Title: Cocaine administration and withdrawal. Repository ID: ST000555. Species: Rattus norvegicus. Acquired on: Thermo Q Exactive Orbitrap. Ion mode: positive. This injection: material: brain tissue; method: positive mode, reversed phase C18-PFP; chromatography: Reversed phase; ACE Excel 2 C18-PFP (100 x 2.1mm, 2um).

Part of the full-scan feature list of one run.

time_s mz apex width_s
192 603.1 4.7e4 6
192 232.2 4.1e4 2
192 191.1 3.5e4 3
192 637.3 3.3e4 4
192 377.9 3.3e4 2
192 815.6 1.3e5 2
192 791.9 1.2e5 2
192 854.0 8.9e4 2
192 712.8 4.7e4 3
192 361.2 4.7e4 2
192 874.2 4.2e4 3
192 947.4 3.9e4 2
192 731.8 3.8e4 3
192 362.2 3.5e4 2
192 808.6 3.5e4 4
192 751.3 3.5e4 4
192 412.2 3.4e4 2
192 890.7 3.1e4 6
192 313.2 3.0e4 4
192 918.3 3.0e4 4
193 583.3 7.9e4 4
193 698.2 7.6e4 4
193 588.0 6.8e4 2
193 760.3 3.9e4 3
193 912.7 3.6e4 2
193 828.7 3.4e4 4
193 770.8 6.4e4 2
193 809.5 6.3e4 2
193 697.9 5.9e4 3
193 915.2 4.6e4 3
193 923.5 3.4e4 3
193 771.4 3.2e4 5
193 911.4 3.1e4 5
193 931.7 3.1e4 2
193 729.9 3.0e4 9
194 705.8 5.6e4 3
194 495.3 4.8e4 2
194 582.2 3.3e4 2
194 939.0 3.1e4 4
194 762.3 7.3e4 3
194 222.2 6.3e4 4
194 809.0 6.1e4 5
194 723.1 4.9e4 3
194 706.4 4.9e4 3
194 250.1 4.3e4 2
194 104.2 4.2e4 46
194 704.4 3.9e4 3
194 513.8 3.8e4 3
194 616.7 3.4e4 5
194 806.0 3.2e4 3
195 718.4 7.4e4 2
195 316.2 3.7e4 2
195 725.0 3.4e4 2
195 791.3 1.4e5 2
195 892.6 1.3e5 2
195 633.0 1.1e5 2
195 315.2 6.2e4 2
195 263.2 3.6e4 6
195 228.1 3.2e4 3
195 666.4 3.1e4 3
195 790.9 1.4e5 3
195 194.1 8.6e4 3
195 897.8 8.4e4 2
195 893.3 6.7e4 3
195 746.0 4.9e4 3
195 714.4 4.6e4 4
195 813.6 3.4e4 4
195 231.2 3.4e4 2
195 948.5 3.3e4 2
195 724.0 3.2e4 6
195 638.2 3.0e4 3
196 177.1 5.6e4 3
196 840.8 4.3e4 3
196 750.2 4.2e4 6
196 995.8 4.0e4 3
196 689.2 3.4e4 3
196 753.1 1.4e5 2
196 860.6 1.2e5 3
196 184.1 8.0e4 2
196 835.0 5.4e4 2
196 688.6 5.3e4 3
196 299.2 5.0e4 2
196 213.1 4.0e4 15
196 300.2 3.3e4 3
196 189.1 3.2e4 2
196 247.2 3.0e4 2
197 248.1 6.2e4 2
197 131.2 4.9e4 34
197 275.2 3.7e4 3
197 666.7 3.2e4 5
197 901.1 7.6e4 2
197 569.4 3.7e4 2
197 888.7 3.0e4 3
197 731.1 8.0e4 2
197 866.4 5.4e4 2
197 733.2 4.1e4 6
198 262.1 1.4e5 2
198 218.2 7.5e4 3
198 759.3 5.4e4 2
198 303.3 4.7e4 2
